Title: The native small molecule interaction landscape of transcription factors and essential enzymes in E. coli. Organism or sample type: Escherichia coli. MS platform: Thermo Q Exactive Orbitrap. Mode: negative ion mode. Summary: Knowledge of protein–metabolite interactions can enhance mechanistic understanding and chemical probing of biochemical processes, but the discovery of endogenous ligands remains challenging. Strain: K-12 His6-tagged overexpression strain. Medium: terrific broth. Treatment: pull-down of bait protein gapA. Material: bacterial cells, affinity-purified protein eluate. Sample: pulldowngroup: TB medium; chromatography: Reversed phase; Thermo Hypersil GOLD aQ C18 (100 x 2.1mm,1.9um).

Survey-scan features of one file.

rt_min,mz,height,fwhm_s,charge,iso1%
5.82,202.952,1.5e4,33,-,-
5.84,163.078,2.2e4,43,-,-
5.84,144.073,1.9e4,41,-,-
5.86,165.091,1.9e4,22,-,-
5.86,211.060,1.7e4,20,-,-
5.86,174.949,1.7e4,9,-,-
5.88,237.134,1.5e4,9,-,-
5.90,188.100,1.7e4,8,-,-
5.92,216.830,2.3e4,60,-,-
5.92,387.202,2.1e4,32,-,-
5.95,181.035,2.9e4,38,-,-
5.97,127.002,2.0e4,36,-,-
5.97,145.068,1.8e4,36,-,-
5.97,189.127,1.5e4,15,-,-
6.01,237.113,3.1e4,32,-,-
6.03,125.899,1.3e5,29,-,-
6.03,174.954,6.6e4,230,-,-
6.03,271.191,4.4e4,11,-,-
6.03,156.943,3.6e4,151,-,-
6.03,153.966,2.4e4,208,-,-
6.03,150.956,1.9e4,86,-,-
6.03,171.847,1.8e4,53,-,-
6.05,433.244,1.9e4,11,-,-
6.05,249.098,1.8e4,13,-,-
6.07,204.087,1.9e4,28,-,-
6.07,263.113,1.9e4,37,-,-
6.07,371.171,1.7e4,14,-,-
6.09,140.985,2.7e4,236,-,-
6.09,293.124,1.9e4,31,-,-
6.09,219.050,1.9e4,22,-,-
6.09,127.014,1.7e4,15,-,-
6.09,227.055,1.6e4,8,-,-
6.09,237.134,1.6e4,10,-,-
6.14,166.993,6.0e4,10,-,-
6.14,175.024,4.2e4,89,-,-
6.14,221.081,2.5e4,10,-,-
6.14,195.050,2.3e4,51,-,-
6.14,231.050,1.9e4,17,-,-
6.14,242.103,1.9e4,42,-,-
6.14,307.139,1.7e4,33,-,-
6.14,227.985,1.6e4,6,-,-
6.16,193.035,1.8e4,34,-,-
6.18,230.985,1.2e5,10,-,-
6.18,270.207,6.8e4,5,-,-
6.18,191.055,4.6e4,195,-,-
6.18,208.934,4.2e4,45,-,-
6.18,118.997,3.7e4,54,-,-
6.18,223.097,1.8e4,10,-,-
6.18,343.139,1.6e4,19,-,-
6.20,235.953,7.0e4,34,-,-
6.20,131.016,2.5e4,311,-,-
6.20,368.870,1.9e4,6,-,-
6.20,233.066,1.8e4,32,-,-
6.20,130.991,1.7e4,15,-,-
6.20,188.100,1.6e4,14,-,-
6.22,191.019,7.9e4,32,-,-
6.22,176.935,2.9e4,22,-,-
6.22,131.052,1.8e4,8,-,-
6.22,230.945,1.8e4,37,-,-
6.22,251.128,1.7e4,14,-,-
6.24,350.860,8.6e4,50,1,26
6.24,327.181,7.6e4,9,-,-
6.24,297.170,3.7e4,65,-,-
6.24,166.983,3.1e4,188,-,-
6.24,196.894,2.7e4,10,-,-
6.24,403.197,2.4e4,19,-,-
6.24,295.155,2.3e4,9,-,-
6.24,150.055,2.3e4,248,-,-
6.24,165.091,2.0e4,18,-,-
6.24,162.048,1.8e4,37,-,-
6.26,193.090,1.1e5,5,-,-
6.26,112.039,4.8e4,407,-,-
6.26,290.893,3.2e4,30,-,-
6.26,146.045,2.2e4,280,-,-
6.26,158.992,1.8e4,30,-,-
6.26,144.054,1.8e4,8,-,-
6.28,163.024,4.1e4,195,-,-
6.28,400.762,3.0e4,31,-,-
6.28,295.831,3.0e4,18,-,-
6.28,110.023,2.8e4,292,-,-
6.28,118.028,2.1e4,19,-,-
6.31,135.029,5.8e4,199,-,-
6.31,397.763,2.0e4,14,-,-
6.31,205.035,1.8e4,8,-,-
6.31,137.096,1.7e4,6,-,-
6.31,287.150,1.7e4,20,-,-
6.33,130.086,5.1e4,350,-,-
6.33,169.122,3.1e4,337,-,-
6.33,311.186,2.6e4,34,-,-
6.33,398.761,2.1e4,13,-,-
6.33,315.181,1.9e4,39,-,-
6.35,162.913,2.2e4,39,-,-
6.35,255.160,2.1e4,125,-,-
6.37,236.979,9.1e4,14,-,-
6.37,270.904,5.3e4,65,-,-
6.37,307.154,2.3e4,8,-,-
6.37,134.864,2.2e4,9,-,-
6.37,253.082,2.0e4,28,-,-
6.37,209.118,1.6e4,8,-,-
6.39,218.104,6.4e4,11,-,-
6.39,255.196,6.3e4,59,-,-
6.39,244.874,2.8e4,26,-,-
6.39,336.795,2.3e4,15,-,-
6.39,168.102,2.0e4,50,-,-
6.41,294.982,4.7e4,16,-,-
6.41,369.300,4.0e4,8,-,-
6.41,285.207,3.6e4,48,-,-
6.41,145.031,2.5e4,251,-,-
6.41,261.222,2.4e4,233,-,-
6.41,162.018,2.3e4,213,-,-
6.41,228.931,2.1e4,10,-,-
6.41,158.089,1.9e4,18,-,-
6.43,249.149,2.5e4,44,-,-
6.43,269.175,2.0e4,18,-,-
6.45,273.883,1.4e5,60,-,-
6.45,125.899,1.2e5,20,-,-
6.45,274.880,5.9e4,72,-,-
6.45,286.002,4.6e4,64,-,-
6.45,241.870,4.3e4,57,-,-
6.45,339.796,2.5e4,30,-,-
6.45,318.848,2.4e4,24,-,-
6.45,197.902,2.3e4,30,-,-
6.45,161.035,2.2e4,227,-,-
6.45,341.197,2.2e4,11,-,-
6.45,130.991,1.8e4,8,-,-
6.47,241.976,6.4e4,65,-,-
6.47,196.909,6.0e4,131,-,-
6.47,300.018,3.3e4,56,-,-
6.47,195.138,2.8e4,48,-,-
6.47,234.157,2.4e4,260,-,-
6.47,144.102,2.3e4,20,-,-
6.47,285.171,1.8e4,23,-,-
6.49,236.105,1.2e5,6,-,-
6.49,221.154,7.3e4,6,-,-
6.49,209.154,4.6e4,15,-,-
6.49,338.795,3.9e4,52,-,-
6.49,183.138,3.6e4,45,-,-
6.49,283.191,3.5e4,66,-,-
6.49,329.233,2.5e4,11,-,-
6.49,331.283,2.4e4,292,-,-
6.51,250.144,7.8e4,15,-,-
6.51,225.149,4.8e4,15,-,-
6.51,341.233,4.5e4,20,-,-
6.51,116.961,3.3e4,65,-,-
6.51,260.852,2.5e4,24,-,-
6.54,295.155,4.4e4,14,-,-
6.54,235.871,3.1e4,39,-,-
6.54,262.852,3.0e4,31,-,-
6.56,221.121,9.1e4,16,-,-
6.56,325.165,3.3e4,58,-,-
6.56,162.959,3.3e4,29,-,-
6.56,152.985,2.5e4,119,-,-
6.56,342.798,2.2e4,14,-,-
6.56,405.249,2.0e4,9,-,-
6.58,262.976,1.0e5,7,-,-
6.58,397.186,4.8e4,7,-,-
6.58,241.180,4.5e4,74,-,-
6.58,393.101,3.8e4,9,-,-
6.58,177.094,3.4e4,23,-,-
6.60,344.979,1.2e5,7,-,-
6.60,280.983,1.0e5,9,-,-
6.60,241.038,9.5e4,22,-,-
6.60,147.083,6.8e4,35,-,-
6.60,217.180,4.0e4,9,-,-
6.60,355.203,3.4e4,11,-,-
6.60,304.191,2.7e4,7,-,-
6.60,255.160,2.1e4,9,-,-
6.62,411.348,5.2e4,6,-,-
6.62,170.995,4.2e4,178,-,-
6.62,337.796,3.8e4,47,-,-
6.62,235.133,2.9e4,322,-,-
6.64,151.987,3.5e4,99,-,-
6.64,317.195,3.2e4,12,-,-
6.64,413.218,2.0e4,14,-,-
6.66,279.918,1.0e5,7,-,-
6.66,270.888,3.7e4,58,-,-
6.66,334.797,3.2e4,35,-,-
6.66,152.070,2.1e4,288,-,-
6.68,187.112,4.4e4,5,-,-
6.68,325.238,4.3e4,7,-,-
6.68,133.065,3.2e4,9,-,-
6.68,226.006,2.6e4,16,-,-
6.68,134.864,2.5e4,21,-,-
6.68,359.207,2.3e4,10,-,-
6.68,463.291,2.3e4,7,-,-
6.70,197.154,5.5e4,15,-,-
6.70,214.181,3.9e4,5,-,-
6.70,311.223,3.8e4,51,-,-
6.72,340.795,5.1e4,61,-,-
6.72,131.016,2.8e4,6,-,-
6.72,401.327,2.6e4,328,-,-
6.72,179.107,2.6e4,6,-,-
6.72,169.069,2.5e4,117,-,-
6.72,228.983,2.4e4,22,-,-
6.74,399.275,5.0e4,9,-,-
6.74,163.087,3.1e4,335,-,-
6.76,341.160,3.2e4,41,-,-
6.76,257.066,3.1e4,69,-,-
6.78,125.899,1.5e5,20,-,-
6.78,431.219,6.2e4,5,-,-
